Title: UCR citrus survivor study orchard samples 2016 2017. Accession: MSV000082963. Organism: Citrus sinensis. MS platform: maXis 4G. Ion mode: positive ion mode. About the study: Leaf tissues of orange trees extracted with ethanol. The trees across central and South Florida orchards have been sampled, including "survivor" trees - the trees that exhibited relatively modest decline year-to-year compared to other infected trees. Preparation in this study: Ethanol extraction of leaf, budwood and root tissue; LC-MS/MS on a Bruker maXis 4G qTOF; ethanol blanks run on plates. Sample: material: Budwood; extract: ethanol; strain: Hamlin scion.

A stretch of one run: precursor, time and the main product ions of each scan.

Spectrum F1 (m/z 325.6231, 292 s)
m/z              Rel. Int. [%]
239.0674         100.0
297.1118         57.1
271.0993         55.6
241.0435         53.2
285.1097         42.8
215.1037         34.1
118.0052         33.3
302.0895         31.7
239.0381         30.2
303.0851         29.4
309.8920         29.4
286.0913         28.6
251.9826         26.2
293.0893         26.2
255.0457         25.4
225.8957         24.6
182.0672         23.0
265.1136         23.0
285.2944         23.0
303.0484         23.0
229.0366         22.2
314.9330         22.2
177.0477         21.4
272.1044         21.4
233.0747         20.6
305.1592         19.8
161.0938         18.2
253.0846         18.2
273.0711         18.2
131.0812         17.5
132.0858         17.5
203.0344         17.5
291.0962         17.5
297.9128         17.5
240.0683         16.7
245.0576         16.7

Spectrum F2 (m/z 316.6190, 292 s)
m/z              Rel. Int. [%]
282.0929         100.0
149.0587         59.4
294.1044         14.3
269.9235         10.2
145.0970         10.0
259.1003         9.2
212.0900         9.0
189.0293         8.8
105.0318         8.6
238.0847         8.5
268.0969         8.5
305.1135         7.7
97.9913          7.1
154.0505         6.4
229.1620         6.4
271.9191         6.4
200.0987         6.2
235.0545         6.2
237.2589         6.2
285.0902         6.2
216.0742         6.0
278.2373         6.0
146.0572         5.8
170.9622         5.8
269.0968         5.8
113.0022         5.6
130.0735         5.6
157.0802         5.6
163.0461         5.6
205.0642         5.6
273.0465         5.6
281.1187         5.6
243.0789         5.5
161.0573         5.3
232.9307         5.3
276.1164         5.3

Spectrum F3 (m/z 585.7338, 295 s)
m/z              Rel. Int. [%]
585.7377         100.0
130.0656         32.9
578.7480         25.6
494.3117         21.0
261.1362         17.3
336.2564         16.9
341.8721         16.4
190.1187         16.0
421.1797         16.0
441.8458         16.0
458.1198         16.0
556.2626         16.0
492.6590         15.5
509.5361         15.5
564.4155         15.5
572.7341         15.1
428.8234         14.6
520.6915         14.6
384.8475         14.2
429.0717         14.2
443.2755         14.2
451.1545         14.2
240.9640         13.7
287.0658         13.7
542.7803         13.7
577.7327         13.7
360.3670         13.2
442.9138         13.2
568.9597         13.2
579.2812         13.2
221.1196         12.8
528.2476         12.8
563.9993         12.8
471.3524         12.3
492.8399         12.3
496.8536         12.3

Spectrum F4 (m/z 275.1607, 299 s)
m/z              Rel. Int. [%]
275.1606         100.0
252.9618         10.2
234.9500         9.0
257.9645         7.2
229.9924         4.5
250.9477         3.9
175.8221         3.7
212.9189         3.6
232.9430         3.5
84.0315          3.2
231.0109         3.2
160.9251         3.0
199.0296         3.0
217.1220         3.0
248.0031         2.9
134.9431         2.6
202.9429         2.6
248.1318         2.6
180.0584         2.4
198.9267         2.4
231.9986         2.4
244.9349         2.4
131.0490         2.3
137.9145         2.2
198.0577         2.2
258.0754         2.2
265.9344         2.2
110.9765         2.1
230.9254         2.1
231.1771         2.1
216.9465         2.0
222.9461         1.9
226.0852         1.9
235.1614         1.9
270.9232         1.9
181.9098         1.3

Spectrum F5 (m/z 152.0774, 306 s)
m/z              Rel. Int. [%]
152.0782         100.0
150.0715         47.1
140.0530         45.6
85.0384          44.1
138.0646         44.1
106.0365         42.6
117.0445         42.6
138.0193         41.2
146.0348         39.7
134.9652         36.8
84.9581          27.9
115.9306         27.9
129.0595         27.9

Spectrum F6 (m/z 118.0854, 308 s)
m/z              Rel. Int. [%]
118.0853         100.0
113.9616         4.7

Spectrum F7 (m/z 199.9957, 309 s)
m/z              Rel. Int. [%]
176.9805         100.0
199.9951         60.3
84.9612          19.6
140.9597         16.0
194.9959         13.7
153.0306         13.2
158.0025         12.3
172.0809         12.3
188.7824         12.3
134.9431         11.4
169.0266         11.0
170.9210         10.5
175.9722         9.6
176.0187         9.6
176.0415         9.1
155.1048         7.8
135.9426         5.9

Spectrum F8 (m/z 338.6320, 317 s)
m/z              Rel. Int. [%]
243.0962         100.0
337.1036         100.0
216.1150         89.9
98.9750          85.1
135.0804         74.5
234.0925         62.6
116.9881         53.9
134.9948         43.0
140.0013         41.2
176.0211         36.9
158.0105         35.8
145.0657         34.8
187.1113         32.2
229.0981         29.6
230.1069         29.1
221.0996         28.9
252.1019         27.1
220.0953         26.3
213.0865         24.7
215.1087         22.2
264.1095         22.2
211.1115         21.7
313.0671         21.4
249.1289         20.9
265.0934         20.1
223.1082         19.8
209.0908         19.6
273.0981         19.6
205.0551         19.3
237.1647         17.0
259.1076         17.0
211.0829         16.7
245.0502         16.5
161.0971         16.2
238.1057         16.2
227.0954         16.0

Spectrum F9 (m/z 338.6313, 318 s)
m/z              Rel. Int. [%]
337.1036         100.0
98.9741          87.5
243.0962         75.9
158.0114         62.2
116.9862         57.5
273.1060         39.2
176.0232         38.1
134.9963         36.5
140.0007         35.7
234.0962         35.1
252.1021         33.7
229.0987         33.2
216.1153         31.2
264.1003         25.4
199.1095         21.0
135.0805         20.5
95.0487          20.0
215.1059         19.5
327.0906         16.6
145.0652         13.8
225.0889         13.3
316.1162         13.1
286.0950         12.5
213.0886         12.4
81.0341          12.3
250.1071         12.1
227.1003         12.0
217.1190         11.8
153.0085         11.3
157.1022         11.1
159.1162         11.0
185.0921         11.0
333.1026         10.8
173.0923         10.7
220.0936         10.7
171.1145         10.6

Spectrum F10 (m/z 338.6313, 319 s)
m/z              Rel. Int. [%]
337.1074         100.0
243.0968         70.1
216.1144         53.8
158.0118         48.8
176.0243         48.8
234.0964         47.1
134.9953         43.4
98.9741          42.7
116.9851         41.2
95.0477          27.2
250.1045         26.6
153.0060         25.1
135.0801         25.0
221.1012         23.1
213.0892         20.0
273.1023         18.9
264.1002         18.3
304.1060         17.4
206.1013         16.5
259.1134         16.5
268.1164         15.2
252.1015         14.4
225.0828         14.1
131.0853         13.5
282.1083         13.3
238.1041         12.8
229.1004         12.6
245.0889         12.6
161.0570         12.4
171.1198         12.0
263.1409         12.0
207.1184         11.6
140.0055         11.1
274.0987         11.1
333.1883         11.1
173.0483         10.9

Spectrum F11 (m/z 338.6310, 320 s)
m/z              Rel. Int. [%]
337.1044         100.0
158.0108         21.1
98.9740          17.3
252.1022         16.9
243.0956         16.4
216.1105         16.0
135.0770         12.6
176.0248         12.4
234.0939         11.0
221.1400         10.3
95.0491          9.9
206.1051         9.9
145.0626         9.7
229.0978         9.7
235.1005         9.7
134.9971         9.2
199.1088         9.2
263.1425         9.2
207.0710         9.0
123.0445         8.8
203.1056         8.5
230.7750         8.5
243.9441         8.5
255.0926         8.1
175.1060         7.9
199.0832         7.9
278.1205         7.9
209.0920         7.6
316.3926         7.6
317.1746         7.6
133.0572         7.4
176.0546         7.4
201.0397         7.4
238.0826         7.4
179.0714         7.2
204.0962         7.2

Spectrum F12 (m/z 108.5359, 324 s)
m/z              Rel. Int. [%]
98.5107          100.0
96.1791          9.9
96.0073          7.5
99.5138          7.5
106.5010         6.6

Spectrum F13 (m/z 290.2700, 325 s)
m/z              Rel. Int. [%]
290.2731         100.0
251.0704         43.7
229.0869         27.9
275.0781         22.8
242.2474         18.4
266.0747         17.7
269.9203         17.4
243.2515         13.9
231.9353         12.3
252.0555         9.5
277.2759         8.9
266.9333         8.5
257.0072         8.2
106.0878         7.9
220.9379         7.9
243.0791         7.9
122.0810         7.6
269.0778         7.0
273.0579         7.0
287.0139         7.0
211.0733         6.6
235.0310         6.3
213.0568         5.7
275.1939         4.7
286.8937         4.4
287.3140         4.4
259.0708         3.8

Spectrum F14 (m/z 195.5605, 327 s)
m/z              Rel. Int. [%]
170.0406         100.0
161.0364         34.5
182.0497         24.1
152.0278         20.1
179.0457         14.0
133.0401         11.4
193.0571         11.2
172.0356         9.9
173.0484         7.3
161.0919         7.1
176.1278         6.9
171.0464         5.9
183.0773         5.7
160.9984         5.5
144.0270         5.3
170.9633         5.1
130.9976         4.9
167.1302         4.9
135.1074         4.7
143.0251         4.7
184.0223         4.5
155.0603         4.3
174.9696         4.3
139.0575         3.5
157.9982         3.5
138.9602         3.2

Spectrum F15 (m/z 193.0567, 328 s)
m/z              Rel. Int. [%]
170.0401         100.0
179.0498         77.4
193.0540         43.9
170.9529         22.2
161.0341         21.8
152.0632         15.1
134.0205         14.2
163.9705         13.8
184.0921         13.4
161.1610         12.5
161.1942         12.5
173.0410         11.7
169.0211         10.9
143.0224         10.0
173.0582         9.6
99.9864          9.2
152.0316         9.2
173.1914         9.2
147.0418         8.4
128.9462         7.5
172.0865         6.7

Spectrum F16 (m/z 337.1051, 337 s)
m/z              Rel. Int. [%]
337.1084         100.0
294.9123         15.2
261.0602         11.5
221.0354         10.4
308.9023         8.5
267.0839         8.0
201.0577         7.6
239.0442         7.2
277.0214         7.2
96.0885          7.0
245.1403         7.0
314.9294         6.7
147.1133         6.5
159.1177         6.3
236.8759         6.3
256.9735         6.3
317.9913         6.3
335.1812         6.1
101.0590         5.9
230.0903         5.7
312.9284         5.7
312.9871         5.7
129.0523         5.4
138.0616         5.4
290.8929         5.4
222.0381         5.2
279.0751         5.2
279.9080         5.2
321.0670         5.2
197.9404         5.0
240.8900         5.0
263.8925         5.0
324.8941         4.8
243.0457         4.6
278.9083         4.6
321.8981         4.6

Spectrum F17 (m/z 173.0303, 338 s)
m/z              Rel. Int. [%]
150.0127         100.0
156.0431         44.2
122.0189         34.0
147.0408         33.5
159.0524         23.7
161.0429         18.1
165.0095         15.8
128.0151         14.4
168.0553         14.4
170.0667         12.6
165.9923         10.2
131.9687         9.8
151.9676         7.9
143.9965         5.1
156.0177         5.1

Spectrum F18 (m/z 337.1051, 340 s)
m/z              Rel. Int. [%]
337.1020         100.0
286.8802         13.1
312.9262         10.4
321.9414         8.6
331.9289         8.6
167.0094         8.3
308.9136         8.0
219.0628         7.6
330.8490         7.6
308.1244         7.3
313.9122         7.3
220.0318         7.0
236.8739         7.0
261.0511         7.0
270.0786         7.0
308.8832         7.0
300.0492         6.4
314.9432         6.4
316.9403         6.4
335.3151         6.4
296.9080         6.1
229.0803         5.8
270.9199         5.2
279.0728         4.9
265.0972         4.6
312.9012         4.3

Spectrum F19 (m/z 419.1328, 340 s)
m/z              Rel. Int. [%]
419.1380         100.0
389.0826         28.9
390.0903         20.4
361.0909         12.7
361.0332         7.5
331.0457         7.3
309.1872         6.9
302.8852         6.5
355.9243         6.5
199.0754         6.3
216.9004         6.1
386.1120         6.1
349.9296         5.9
355.9979         5.9
371.0720         5.9
235.1282         5.7
344.0889         5.7
365.3110         5.7
365.6988         5.7
328.0557         5.5
366.8654         5.5
412.8726         5.3
290.9016         5.1
291.2360         5.1
331.2290         5.1
381.8670         5.1
404.1019         5.1
296.9053         4.9
400.3597         4.9
285.0565         4.8
320.8969         4.8
321.8785         4.8
323.8442         4.8
297.0183         4.6
332.1435         4.6
359.8654         4.6

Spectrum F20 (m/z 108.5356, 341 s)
m/z              Rel. Int. [%]
96.0072          100.0
87.0024          93.5
88.8756          67.2
88.0226          65.6
77.9980          42.6
104.0337         36.1

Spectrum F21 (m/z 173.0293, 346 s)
m/z              Rel. Int. [%]
150.0131         100.0
132.0010         29.0
170.0444         15.8
130.0075         14.3
149.9396         14.0
152.9711         11.5
169.9969         11.5
152.0307         10.8
168.0246         10.0
161.0360         9.0
160.0320         8.6
149.0190         7.5
142.0512         7.2
141.0115         6.8
151.0184         6.8
169.9369         4.3

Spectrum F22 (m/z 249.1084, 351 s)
m/z              Rel. Int. [%]
249.1105         100.0
200.9439         11.3
145.0898         8.6
100.9844         8.3
169.0561         8.0
175.0387         8.0
203.0192         8.0
146.0977         7.7
235.9557         7.7
246.9993         7.7
174.9632         7.5
211.9439         7.5
184.9663         7.2
205.0168         7.2
223.9701         7.2
244.9607         6.9
159.0282         6.1
207.9870         6.1
163.0278         4.7
188.1034         4.7
189.0112         4.4
186.9540         3.9

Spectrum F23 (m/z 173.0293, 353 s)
m/z              Rel. Int. [%]
150.0149         100.0
132.0066         26.5
170.0408         26.1
149.9373         17.1
84.9603          13.2
161.0335         12.8
156.0377         12.4
129.0210         12.0
155.0870         10.3
131.9791         8.1
167.9968         8.1
144.0329         5.1

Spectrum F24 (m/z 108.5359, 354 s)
m/z              Rel. Int. [%]
87.0063          100.0
97.9517          70.9
77.9997          40.3
94.0106          38.7
96.0073          33.9

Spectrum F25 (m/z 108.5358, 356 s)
m/z              Rel. Int. [%]
96.0102          100.0
87.0038          92.1
104.0247         66.7

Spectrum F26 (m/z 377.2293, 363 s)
m/z              Rel. Int. [%]
377.2343         100.0
375.1103         38.7
338.8912         25.5
362.9141         17.3
308.9048         16.1
263.8773         14.8
314.0400         13.2
347.8978         13.2
239.8722         12.8
326.1912         12.8
271.0624         11.5
337.0995         11.5
339.2248         11.5
257.8974         11.1
314.0715         11.1
369.1133         11.1
291.9157         10.3
365.0028         10.3
358.2373         9.9
243.0374         9.5
331.0038         9.1
318.9038         8.6
331.9207         8.6
339.1657         8.6
352.9199         8.6
375.2469         8.6
216.2645         8.2
315.3577         8.2
273.8658         7.8
147.0443         7.4
277.0741         7.4
232.0917         7.0
330.9240         6.2
272.8840         5.8
362.2735         4.5

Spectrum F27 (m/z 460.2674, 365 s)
m/z              Rel. Int. [%]
119.0848         100.0
460.2684         49.5
415.2088         34.0
135.0794         15.1
416.2142         12.0
91.0527          6.4
136.0781         6.3
120.0881         5.8
397.2018         5.8
410.1785         5.3
281.1380         5.2
91.0388          4.7
364.4048         4.1
344.8350         3.9
360.8704         3.9
173.0195         3.7
281.1159         3.7
103.0386         3.3
372.0325         3.3
367.7680         3.2
398.1249         3.2
129.0523         3.1
135.0540         3.1
262.8909         3.1
398.3466         3.1
415.1540         3.1

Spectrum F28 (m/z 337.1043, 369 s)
m/z              Rel. Int. [%]
337.1030         100.0
335.2072         7.5
310.3540         6.1
256.9030         5.3
313.9110         5.3
331.2148         5.1
229.0935         5.0
303.9181         4.8
256.8629         4.6
159.1111         4.3
290.9046         4.1
251.8562         3.8
288.0819         3.8
313.0410         3.8
278.9056         3.6
318.0643         3.5
329.9450         3.5
289.0147         3.3
299.8974         3.1
334.8952         3.1
312.9264         3.0
177.1252         2.5
164.9762         2.3
329.0303         2.2
334.1294         2.2
264.0594         1.8
276.8801         1.8

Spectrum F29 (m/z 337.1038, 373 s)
m/z              Rel. Int. [%]
337.1036         100.0
235.1821         10.2
330.9255         6.3
335.1940         6.3
305.1364         6.0
306.1494         6.0
248.8892         5.8
272.9206         5.6
299.9053         5.0
311.0634         5.0
313.9798         4.8
270.1317         4.6
246.3061         4.3
121.0942         4.1
330.8660         4.0
109.1000         3.5
175.0844         3.5
272.8846         3.3
310.9081         3.3
310.9656         3.3
312.9254         3.1
317.9325         3.1
335.2284         3.1
291.9026         3.0
177.1237         2.8
201.0580         2.8
229.0821         2.8
119.0841         2.6

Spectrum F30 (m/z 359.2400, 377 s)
m/z              Rel. Int. [%]
359.2378         100.0
176.0289         11.4
279.8950         11.4
220.1525         11.1
279.8666         11.1
326.2808         11.1
270.1257         10.7
324.0726         10.1
338.9133         9.7
271.0020         8.7
336.0476         8.7
270.9150         8.4
271.9243         8.4
348.8945         8.4
333.8907         8.1
311.1402         7.7
329.0632         7.7
354.3880         7.7
163.0770         7.4
215.8970         7.4
302.8421         7.4
308.9109         7.0
339.2126         7.0
99.0441          6.7
299.9028         6.7
90.9750          5.4
288.9187         4.0

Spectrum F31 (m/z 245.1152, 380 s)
m/z              Rel. Int. [%]
189.0545         100.0
204.0889         41.3
80.9485          40.0
229.0748         37.3
143.9930         36.0
105.0319         34.7
219.0782         34.7
210.0658         33.3
131.0517         30.7
196.9674         29.3
206.9648         29.3
177.0499         26.7
190.0587         26.7
133.9725         25.3
150.0442         25.3
202.0556         24.0
227.9339         16.0

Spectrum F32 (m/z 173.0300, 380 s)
m/z              Rel. Int. [%]
150.0148         100.0
131.9997         16.7
149.9355         16.3
84.9615          13.9
104.0101         11.1
130.0649         9.7
122.0107         6.6
166.9908         6.6
150.9853         5.6
149.1853         3.8

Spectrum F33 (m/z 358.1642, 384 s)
m/z              Rel. Int. [%]
358.1682         100.0
156.0353         24.5
262.9202         18.5
81.0680          15.5
335.1856         13.0
130.9998         12.7
336.9232         10.0
228.0502         9.1
314.8797         9.1
344.0264         9.1
224.8985         8.8
269.9337         8.8
295.0626         8.8
353.1709         8.5
157.0429         8.2
335.2417         7.9
183.1094         7.6
251.8592         7.6
290.8972         7.6
300.0891         7.6
349.1599         7.0
277.1486         6.7
306.8997         6.7
311.0563         6.7
332.2103         6.7
352.7965         6.7
264.9377         6.1
332.8881         6.1
341.1277         6.1
107.0844         5.8
209.0702         5.8
251.0394         5.8
288.9199         5.8
126.9707         5.5
319.8650         5.5
338.0685         5.5

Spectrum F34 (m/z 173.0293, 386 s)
m/z              Rel. Int. [%]
150.0131         100.0
132.0004         24.3
149.9415         16.1
150.9766         13.4
155.0369         12.5
170.0382         11.1
131.9648         9.8
146.0842         7.5
105.0066         6.9
151.0147         6.6
133.9758         6.2
140.9609         6.2
130.0067         5.6
168.0214         4.9
122.0188         3.6

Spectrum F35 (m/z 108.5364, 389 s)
m/z              Rel. Int. [%]
98.5101          100.0
87.0026          38.2
97.3967          11.2
96.0097          8.9

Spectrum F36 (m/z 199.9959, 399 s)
m/z              Rel. Int. [%]
199.9944         100.0
176.9807         19.8
157.9998         18.7
84.9595          18.3
194.9894         16.8
185.0436         15.7
140.9654         13.9
190.0247         11.4
168.1852         10.6
174.9669         10.3
74.9302          9.9
158.9828         9.9
175.9762         9.9
184.9672         9.9
176.0163         9.2
181.9876         8.8
179.0242         8.4
155.1062         8.1
116.9981         7.3
83.0460          7.0
177.9805         7.0
97.0626          5.9

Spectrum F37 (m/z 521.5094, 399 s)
m/z              Rel. Int. [%]
337.2757         100.0
338.2782         20.9
507.4979         17.2
432.7048         16.7
291.8570         14.9
478.8421         14.9
337.2122         14.4
408.3721         14.4
306.1153         13.5
205.0275         13.0
477.5710         13.0
492.8283         13.0
458.8342         12.6
472.7891         12.6
491.1766         12.6
312.0754         12.1
415.8116         12.1
278.1481         11.6
381.0933         11.6
504.3008         11.6
456.8804         11.2
498.1092         11.2
500.7163         10.7
519.3280         10.7
97.0976          10.2
453.9443         10.2
359.1723         9.8
456.1615         9.8
263.2355         9.3
367.1889         9.3
414.8543         9.3
474.8136         9.3
254.8818         8.8
324.1251         8.8
292.0271         8.4
415.3661         8.4

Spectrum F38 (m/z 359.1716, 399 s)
m/z              Rel. Int. [%]
359.1745         100.0
156.0371         14.7
337.2070         11.0
320.9075         10.7
278.1471         7.5
338.2186         7.2
338.8693         7.2
338.9196         7.2
338.0431         7.0
220.9176         6.7
282.2498         6.5
159.0002         6.2
327.2628         6.2
79.0549          6.0
355.6603         6.0
212.8944         5.7
281.0600         5.5
328.9099         5.0
356.9210         5.0
357.2120         5.0
279.0145         4.7
350.8975         4.7
218.8906         4.5
285.9764         4.5
130.9972         4.0
330.9987         3.7
295.0552         3.5
323.0671         3.5
335.0502         3.2
329.7043         3.0
340.9787         2.7

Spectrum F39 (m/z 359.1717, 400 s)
m/z              Rel. Int. [%]
359.1719         100.0
156.0345         32.1
192.9713         13.4
208.0320         13.4
335.8616         12.6
203.0268         11.8
306.9023         11.8
129.0530         11.5
310.9209         11.5
91.0377          10.7
229.0918         10.3
321.0460         10.3
344.0747         10.3
311.0676         9.9
278.1417         9.5
334.9983         9.2
292.9084         8.0
331.1240         8.0
347.8536         8.0
285.1048         7.6
281.0313         7.3
81.0682          6.9
290.9203         6.9
301.2106         6.9
175.0639         6.5
275.0389         6.5
279.0247         6.1
310.0518         5.7
201.2365         5.3

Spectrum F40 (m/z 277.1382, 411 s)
m/z              Rel. Int. [%]
277.1360         100.0
156.0360         54.4
252.9585         31.7
147.0304         19.3
191.0226         18.1
181.0287         16.0
167.0276         14.5
170.9648         13.9
231.9305         13.3
198.9289         12.7
239.9076         11.2
165.0371         10.3
194.9101         10.3
253.0002         10.3
226.0316         10.0
134.9168         8.8
198.9596         8.8
217.0345         8.8
211.9726         8.2
216.9389         7.9
188.9744         7.6
240.8991         7.6
131.0009         7.3
236.1820         7.3
195.0129         6.9
255.9835         6.9
212.9133         6.6
216.9670         6.6
273.9200         6.6
193.1209         6.3
229.9902         6.3
126.9660         5.7
139.0911         5.7
230.9324         5.7
232.9278         5.7
228.9780         5.4
